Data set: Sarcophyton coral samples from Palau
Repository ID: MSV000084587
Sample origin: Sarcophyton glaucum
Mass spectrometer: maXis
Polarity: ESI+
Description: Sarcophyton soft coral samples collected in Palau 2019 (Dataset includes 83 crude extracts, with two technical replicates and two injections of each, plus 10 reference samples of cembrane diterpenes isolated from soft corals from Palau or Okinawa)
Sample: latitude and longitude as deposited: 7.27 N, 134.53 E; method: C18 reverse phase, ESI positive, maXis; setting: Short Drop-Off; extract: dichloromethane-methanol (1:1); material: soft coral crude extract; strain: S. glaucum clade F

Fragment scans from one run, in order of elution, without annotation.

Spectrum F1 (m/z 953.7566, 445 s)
75.0079;44 85.0669;25 93.0218;238 99.0849;20 133.0227;29 253.2735;24 327.3153;58 345.3267;999
346.3303;225 347.3339;25 423.3409;49 499.3572;48

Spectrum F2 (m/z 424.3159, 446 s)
109.0199;8 136.0466;60 137.0526;8 150.0642;42 178.0986;21 206.1321;18 220.1490;25 248.1826;12
276.2172;8 290.2313;10 346.2969;16 360.3149;147 361.3179;32 409.2918;29 410.2964;6 422.3008;7
424.3158;999

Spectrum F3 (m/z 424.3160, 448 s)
108.0116;5 109.0190;13 122.0286;6 136.0464;84 137.0518;12 150.0642;60 151.0692;5 178.0980;29
206.1322;27 220.1490;39 248.1844;13 276.2167;9 290.2335;11 346.2987;21 360.3148;149 361.3187;38
409.2914;35 410.2956;9 422.3004;15 424.3159;999

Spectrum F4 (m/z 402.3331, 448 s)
108.0174;120 338.3318;999 339.3351;223 340.3391;29

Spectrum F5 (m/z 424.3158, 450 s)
93.9947;6 109.0170;11 136.0465;57 137.0537;13 148.0486;9 150.0640;57 169.0500;9 178.0994;23
206.1322;17 207.1341;6 220.1493;38 221.1532;10 248.1826;9 276.2159;8 290.2335;18 346.2959;16
358.2997;11 360.3147;158 361.3200;30 409.2956;21 422.3009;40 424.3155;999

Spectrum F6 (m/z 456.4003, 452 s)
84.9942;568 85.9972;23 95.0533;18 105.0393;19 107.0555;25 111.0885;15 123.0886;26 131.0580;14
135.0941;18 144.0773;77 162.0892;16 175.1251;16 184.0503;17 277.2776;15 295.2843;34 361.1954;15
397.3246;168 398.3300;73 399.3280;16 454.2892;20 454.3397;16 456.4003;999

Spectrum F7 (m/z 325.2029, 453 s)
93.0356;46 95.0524;21 105.0381;33 107.0534;15 109.0710;29 119.0572;15 123.0880;19 131.0581;19
133.0748;46 135.0885;18 145.0720;22 147.0909;35 157.0732;16 159.0903;14 164.0804;20 172.0785;41
173.0861;43 189.1457;17 199.1270;15 323.1350;20 323.1885;71 325.2025;999

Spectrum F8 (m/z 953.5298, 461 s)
184.0512;10 339.1847;10 341.2022;9 355.1764;7 489.2428;6 511.3589;11 625.4155;8 639.3998;16
641.4197;17 651.3004;87 652.3029;33 653.3008;7 673.4157;10 674.4266;6 675.4191;13 705.3473;27
706.3474;11 791.4760;12 950.6332;8 951.5767;16 951.6440;7 953.5291;999

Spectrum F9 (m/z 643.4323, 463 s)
84.9945;47 262.2384;61 264.2535;118 280.2494;58 297.1939;72 325.2030;166 339.1826;198 340.1861;82
341.1978;174 342.2030;59 343.2135;52 355.1807;59 500.4795;89 502.4960;121 518.4900;96 520.5048;151
522.5225;127 640.4062;161 640.5519;338 641.4174;999 641.5547;171 643.4329;797

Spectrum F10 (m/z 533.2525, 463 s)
471.2502;34 486.2028;26 487.2442;45 500.2199;99 501.2267;45 505.2577;77 506.2622;49 515.2411;974
516.2438;378 517.2490;73 518.2281;39 531.3668;22 533.2524;999

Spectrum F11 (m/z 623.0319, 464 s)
289.9309;40 323.1883;138 325.2035;195 331.9419;62 339.1849;37 351.9504;62 393.9636;158 413.9703;93
415.9663;86 455.9815;121 457.9751;49 475.9898;138 477.9857;265 478.9836;34 540.0037;718 541.0067;80
558.0142;219 621.3934;52 623.0323;999

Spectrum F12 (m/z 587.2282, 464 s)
119.0569;31 145.0771;51 161.1099;35 171.0973;29 175.1230;30 199.1277;30 456.2199;38 481.1969;34
482.2062;51 483.2132;122 484.2189;50 511.2109;102 512.2108;52 527.2072;130 528.2105;46 543.2336;94
544.2426;51 584.3828;102 584.4343;59 584.8810;53 585.3915;47 587.2283;999

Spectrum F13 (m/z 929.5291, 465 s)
184.0516;9 347.0938;5 491.2578;7 566.5543;7 624.4161;6 625.4219;20 626.4297;10 653.3146;73
654.3181;23 679.3311;46 680.3384;19 767.4688;11 768.4792;6 927.5747;7 929.5282;999

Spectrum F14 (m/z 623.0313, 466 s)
289.9316;52 323.1865;232 324.1906;61 325.2026;285 326.2049;37 331.9447;74 339.1839;35 351.9508;63
353.9456;37 393.9644;192 413.9690;81 415.9677;90 455.9822;142 457.9791;59 475.9893;162 477.9853;293
478.9810;42 540.0048;733 541.0079;93 558.0148;256 621.3929;46 623.0311;999

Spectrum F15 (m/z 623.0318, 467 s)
289.9310;45 323.1875;296 324.1902;70 325.2038;335 331.9427;76 339.1822;55 351.9511;76 393.9632;177
413.9675;85 415.9646;121 455.9831;187 457.9810;80 475.9894;183 477.9850;349 540.0033;908 541.0080;113
558.0150;318 621.3889;84 623.0319;999

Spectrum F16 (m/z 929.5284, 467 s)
184.0509;114 185.0583;35 313.2633;33 323.1811;34 325.2034;68 506.3614;34 566.5488;110 587.5536;25
623.4152;38 624.4039;31 625.4211;218 626.4247;108 627.4385;92 653.3151;73 654.3167;27 667.6102;28
679.3362;70 767.4760;28 873.5347;32 927.5414;30 927.5872;29 929.5295;999

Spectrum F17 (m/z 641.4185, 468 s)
84.9939;53 262.2385;79 264.2549;84 280.2513;67 297.1940;114 323.1875;100 325.2030;294 327.2189;81
337.1697;58 338.1738;75 339.1826;379 340.1875;93 341.1991;214 342.2030;57 355.1782;154 500.4790;113
502.4950;106 518.4918;141 520.5081;108 638.3898;56 639.4028;554 641.4180;999

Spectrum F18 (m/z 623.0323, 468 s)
125.9633;43 289.9295;55 291.9274;40 323.1866;158 324.1925;48 325.2032;235 329.9474;52 331.9435;80
339.1820;64 351.9494;60 393.9627;171 413.9694;105 415.9674;112 455.9826;127 475.9895;164 477.9850;325
540.0031;852 541.0062;114 558.0142;294 559.0146;45 621.3930;95 623.0312;999

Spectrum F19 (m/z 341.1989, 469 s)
69.0334;40 81.0357;97 93.0372;62 95.0536;118 99.0485;75 105.0374;55 107.0567;34 109.0704;111
119.0565;62 121.0749;74 123.0529;49 133.0736;56 135.0895;54 137.1045;38 147.0900;30 149.1085;81
161.1102;43 195.1506;60 205.1762;46 322.2061;31 339.1826;175 341.1978;999

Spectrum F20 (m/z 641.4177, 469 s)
84.9947;75 262.2385;65 264.2537;84 297.1947;93 323.1884;70 324.1926;49 325.2033;357 326.2071;82
327.2183;69 337.1655;56 338.1742;56 339.1821;367 340.1851;107 341.2000;230 355.1790;82 500.4805;123
502.4938;108 518.4918;118 520.5090;86 638.3929;56 639.4009;536 641.4185;999

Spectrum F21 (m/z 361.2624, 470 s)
93.0350;138 95.0537;198 105.0381;470 107.0533;274 119.0556;153 121.0724;109 122.9502;133 131.0578;166
133.0753;209 134.0771;150 135.0897;107 145.0778;152 147.0550;105 157.0767;114 159.0927;105 173.1081;156
183.0956;178 185.1103;123 199.1270;127 201.1076;119 359.2304;140 361.2589;999

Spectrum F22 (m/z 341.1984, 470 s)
81.0352;55 91.0203;27 95.0533;54 105.0372;53 109.0342;58 109.0723;29 111.0852;27 119.0563;64
121.0371;30 123.0491;27 133.0781;32 135.0529;44 135.0927;37 161.0706;27 181.0862;28 185.1104;37
192.0780;30 193.0280;30 284.2801;73 296.3190;37 339.1813;199 341.1990;999

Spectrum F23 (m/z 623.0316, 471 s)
289.9294;57 323.1871;181 325.2025;196 331.9434;70 339.1811;36 351.9496;61 353.9445;41 393.9626;149
413.9697;78 415.9651;84 455.9822;108 457.9784;49 475.9880;119 477.9860;259 540.0038;727 541.0075;80
558.0134;252 621.3888;77 623.0311;999

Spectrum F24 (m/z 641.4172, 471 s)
262.2392;71 264.2527;86 280.2498;53 297.1935;66 323.1854;91 325.2030;660 326.2071;161 327.2155;62
337.1678;63 338.1741;75 339.1819;379 340.1870;77 341.1988;227 355.1782;61 357.1931;58 500.4780;131
502.4955;96 518.4899;130 520.5068;106 638.3939;54 639.4033;596 641.4172;999

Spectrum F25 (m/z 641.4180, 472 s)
262.2381;85 264.2529;80 280.2505;61 297.1947;101 323.1873;88 324.1934;65 325.2039;384 326.2073;66
337.1666;60 338.1748;90 339.1829;413 340.1857;114 341.1986;275 355.1801;84 500.4801;137 502.4943;97
518.4878;152 519.4932;54 520.5052;111 638.3903;72 639.4014;543 641.4171;999

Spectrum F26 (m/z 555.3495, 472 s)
105.0401;6 147.0910;10 161.1120;6 177.0684;5 177.1084;5 197.0198;5 223.0504;6 269.1224;7
307.1792;6 325.2012;6 356.0616;7 381.2883;102 382.2973;29 435.3029;8 457.2996;7 495.3245;10
508.5052;6 541.3671;8 552.6082;5 553.3428;22 553.3884;10 555.3490;999

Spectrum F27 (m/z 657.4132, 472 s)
278.2715;70 323.1867;86 325.2037;130 339.1825;539 340.1870;110 341.1987;288 342.2015;82 343.2121;179
353.1584;74 353.1999;78 355.1776;269 355.2177;87 357.1956;157 359.2102;63 371.1741;78 373.1901;215
516.5094;83 534.5201;103 654.3877;89 654.5662;96 655.3993;662 657.4127;999

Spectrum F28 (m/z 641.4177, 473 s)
84.9938;62 262.2381;91 280.2520;62 297.1927;73 323.1876;70 324.1950;48 325.2020;226 327.2170;51
337.1679;49 338.1739;96 339.1834;378 340.1864;95 341.1990;200 355.1779;91 357.1958;56 500.4785;118
502.4974;130 518.4898;155 520.5073;114 638.3870;58 639.4031;488 641.4173;999

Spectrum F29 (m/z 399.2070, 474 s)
81.0352;31 93.0379;16 95.0511;31 131.0565;19 143.0642;20 147.0944;33 149.1056;16 154.0627;17
157.0781;19 159.0095;18 171.0945;29 175.1266;16 197.1184;15 211.1274;20 338.3309;389 339.1845;15
339.3338;15 341.1999;30 381.3113;26 383.3206;19 397.1947;16 399.2071;999

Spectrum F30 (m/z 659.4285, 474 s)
278.2729;64 323.1883;74 325.2044;71 339.1815;253 340.1878;64 341.1970;295 342.2037;74 343.2137;140
355.1796;262 355.2151;50 357.1957;183 358.2001;90 359.2098;87 371.1756;75 373.1897;175 374.1918;66
516.5110;70 534.5187;118 535.5205;55 656.4025;151 657.4121;999 659.4271;789
